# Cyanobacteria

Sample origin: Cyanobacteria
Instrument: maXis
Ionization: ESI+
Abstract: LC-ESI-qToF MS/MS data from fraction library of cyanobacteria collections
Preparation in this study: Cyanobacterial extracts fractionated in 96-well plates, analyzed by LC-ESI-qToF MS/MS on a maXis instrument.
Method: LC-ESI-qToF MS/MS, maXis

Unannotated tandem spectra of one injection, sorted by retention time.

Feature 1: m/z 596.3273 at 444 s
#Product m/z,Relative intensity
422.2062,100
424.2070,52
460.2633,30
596.3290,29
594.3083,28
425.2021,27
423.2088,26
558.3403,16
393.1981,13
572.3231,13
446.8329,12
483.2743,12
226.9540,11
245.0659,11

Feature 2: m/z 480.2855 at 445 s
#Product m/z,Relative intensity
480.2840,100
478.2305,12
413.2344,5
408.1937,5
402.2695,5
289.1792,5
305.1868,5
323.1940,4
465.3600,4
359.1485,4
172.9381,4
392.1610,4
435.1291,4
231.1764,4

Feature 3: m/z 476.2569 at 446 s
#Product m/z,Relative intensity
476.2614,100
473.3436,41
474.3701,40
387.7249,40
272.9878,38
273.1292,38
286.1756,38
205.8756,38
109.1090,35
349.4184,35
230.1156,34
233.9316,30
289.9241,30
317.1909,30

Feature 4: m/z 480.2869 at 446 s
#Product m/z,Relative intensity
480.2863,100
478.2348,7
477.2581,2
282.1371,1
78.0547,1
441.7539,1
477.3177,1
187.1012,1
475.9578,1
368.9053,1
478.6879,1
195.1331,1
477.9263,1
268.2709,1

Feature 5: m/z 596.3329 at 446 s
#Product m/z,Relative intensity
422.2072,100
424.2048,44
423.2088,30
596.3299,20
460.2686,17
425.2047,13
594.3204,10
306.2020,7
389.2538,7
386.2299,7
558.3447,7
496.2413,6
293.2234,5
354.0851,5

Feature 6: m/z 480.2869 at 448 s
#Product m/z,Relative intensity
480.2860,100
478.2356,8
448.2532,2
461.9793,1
401.9902,1
376.7197,1
419.2385,1
250.9381,1
281.1400,1
293.2130,1
183.0326,1
208.1028,1
125.0229,1
450.2534,1

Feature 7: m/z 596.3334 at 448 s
#Product m/z,Relative intensity
422.2073,100
424.2041,25
423.2116,19
460.2654,9
596.3314,8
495.2345,6
425.2088,6
386.2295,6
388.2460,6
352.0925,5
464.2234,5
396.2166,4
478.2336,4
394.2106,4

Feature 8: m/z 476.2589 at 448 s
#Product m/z,Relative intensity
392.6931,100
248.1406,91
352.1389,91
343.1312,89
412.3329,89
439.1604,88
369.1460,86
253.1811,82
226.9523,79
121.0654,77
473.3262,77
230.1337,75
474.2165,75
336.1600,74

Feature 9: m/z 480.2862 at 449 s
#Product m/z,Relative intensity
480.2859,100
478.2357,26
236.1618,4
136.0814,4
311.1426,4
477.3239,4
133.0622,4
137.0627,4
276.0739,4
220.9424,4
200.0841,4
144.0808,3
185.0060,3
223.1900,3

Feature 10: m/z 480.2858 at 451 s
#Product m/z,Relative intensity
480.2827,100
478.2365,22
478.2780,16
231.0493,8
433.2135,8
413.2910,8
200.0755,7
453.2915,7
108.0536,7
402.2575,7
403.2638,6
448.7318,6
193.0346,6
238.2301,6

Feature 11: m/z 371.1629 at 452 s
#Product m/z,Relative intensity
95.0873,100
235.1139,100
293.2073,100
369.2990,98
167.0053,94
328.2397,93
302.2115,89
305.2033,83
210.0910,78
166.0886,76
200.2163,76
214.9147,76
228.2179,74
371.1660,74

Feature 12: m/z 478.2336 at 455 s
#Product m/z,Relative intensity
478.2347,100
476.2682,44
475.2818,13
188.1424,10
374.8877,8
343.1498,8
198.8784,8
371.1599,8
444.2291,7
209.0771,7
281.0487,7
306.2062,7
333.1753,7
188.0987,7

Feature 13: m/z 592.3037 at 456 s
#Product m/z,Relative intensity
422.2073,100
460.2685,23
386.2318,16
279.2170,15
589.3928,15
224.0261,13
423.2040,13
338.1969,11
558.3401,11
394.2126,11
412.1068,10
319.1680,9
426.2675,9
181.0889,8

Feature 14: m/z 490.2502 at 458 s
#Product m/z,Relative intensity
490.2487,100
488.2896,49
435.3076,11
163.1120,9
478.1698,9
193.1176,9
249.1510,9
286.0746,8
311.9080,8
363.1834,8
306.2061,8
333.9856,8
399.8586,8
472.7160,8

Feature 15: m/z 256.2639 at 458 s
#Product m/z,Relative intensity
256.2641,100
241.2031,7
109.9107,6
231.1128,6
116.1058,6
237.1882,6
195.1748,5
132.9932,5
102.0922,5
241.0363,5
189.1573,5
104.9651,5
224.2047,5
253.7545,5

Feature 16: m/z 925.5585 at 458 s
#Product m/z,Relative intensity
474.2730,100
476.2730,36
475.2781,33
922.0071,14
477.2770,14
923.0141,6
226.9506,4
849.6144,4
175.9947,4
232.0121,4
347.1532,3
817.8604,3
923.6122,3
149.0987,3

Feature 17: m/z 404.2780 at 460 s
#Product m/z,Relative intensity
182.0787,100
303.1823,42
189.0883,33
208.0940,28
183.0800,27
137.0824,22
304.1870,22
402.2659,22
169.0686,17
404.2740,12
209.0971,11
182.1057,11
274.1394,10
330.1271,8

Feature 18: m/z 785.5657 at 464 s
#Product m/z,Relative intensity
404.2758,100
405.2826,63
182.0809,32
303.1845,22
189.0858,14
208.0961,12
402.2555,11
731.0878,10
403.2565,10
139.0991,9
620.3160,9
137.0826,9
166.0886,9
543.2684,9

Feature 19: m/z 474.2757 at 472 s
#Product m/z,Relative intensity
474.2740,100
441.2237,10
271.1176,8
413.7977,8
203.1069,8
205.0431,8
430.2005,8
411.1265,7
472.2565,7
218.0125,7
373.2334,7
439.2239,7
180.0517,7
315.1924,7

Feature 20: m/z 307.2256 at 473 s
#Product m/z,Relative intensity
307.2254,100
305.2448,14
305.1582,13
177.1633,8
152.8048,8
196.0514,7
103.0737,7
135.1451,7
242.9398,6
156.0714,6
181.1182,6
247.8930,6
281.9966,5
259.2395,5

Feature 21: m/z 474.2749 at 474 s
#Product m/z,Relative intensity
474.2723,100
472.2555,28
216.0480,9
471.2351,8
413.1493,7
432.7662,6
292.1407,6
442.2346,6
385.7173,6
409.2918,6
217.0171,6
293.1207,6
441.2017,6
356.1717,6

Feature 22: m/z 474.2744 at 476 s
#Product m/z,Relative intensity
474.2737,100
472.2610,77
170.9762,10
301.1682,9
229.1029,7
392.2838,7
252.0082,7
359.1906,6
431.2658,6
427.2668,6
449.7068,6
471.3507,6
471.6704,6
407.2100,6

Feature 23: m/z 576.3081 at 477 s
#Product m/z,Relative intensity
576.3063,100
448.1864,69
478.2349,60
302.1385,55
442.2593,43
279.1930,23
477.2242,22
370.2332,19
540.3278,18
479.2373,16
450.1848,15
480.2344,15
406.2134,14
419.1847,14

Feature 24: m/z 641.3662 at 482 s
#Product m/z,Relative intensity
641.3650,100
566.3272,15
392.1616,13
468.2447,11
528.2497,11
476.2225,8
432.2699,8
525.8468,8
419.2977,8
370.2403,7
436.1841,7
467.2451,7
639.4122,7
326.1411,7

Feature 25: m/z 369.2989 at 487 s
#Product m/z,Relative intensity
369.2979,100
327.2305,13
328.2398,5
345.2361,3
191.9578,2
327.2749,2
164.0280,2
259.2707,2
184.8920,1
329.1374,1
106.0524,1
252.1308,1
223.7998,1
121.1157,1

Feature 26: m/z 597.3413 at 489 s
#Product m/z,Relative intensity
597.3392,100
595.4161,6
226.9534,5
494.2001,4
119.0898,4
529.8046,4
420.3670,4
213.0485,4
259.0911,4
296.1569,3
324.0345,3
435.0660,3
331.0459,3
514.2837,3

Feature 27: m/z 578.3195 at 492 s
#Product m/z,Relative intensity
442.2556,100
478.2340,74
448.1851,58
302.1378,35
480.2300,32
306.2044,28
443.2668,28
540.3276,27
576.3041,26
279.1932,23
406.2089,22
477.2261,21
385.2265,21
450.1813,19

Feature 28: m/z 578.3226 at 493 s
#Product m/z,Relative intensity
478.2316,100
442.2563,78
578.3191,65
448.1840,63
479.2333,52
477.2241,42
302.1368,34
419.1821,31
443.2633,29
576.3056,28
406.2091,24
420.1867,22
449.1877,20
480.2338,20

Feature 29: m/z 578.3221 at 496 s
#Product m/z,Relative intensity
442.2576,100
478.2335,68
448.1855,68
480.2302,47
302.1348,42
449.1901,40
576.3087,39
578.3198,39
279.1961,37
477.2226,33
450.1895,31
334.0785,28
420.1892,26
479.2330,25

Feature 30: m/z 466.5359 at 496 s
#Product m/z,Relative intensity
466.5337,100
325.1466,8
222.1596,8
411.8645,8
414.8825,8
384.7998,8
193.1011,8
464.7294,7
403.9476,7
279.1604,7
352.3258,7
366.1550,7
464.7723,7
132.9887,7
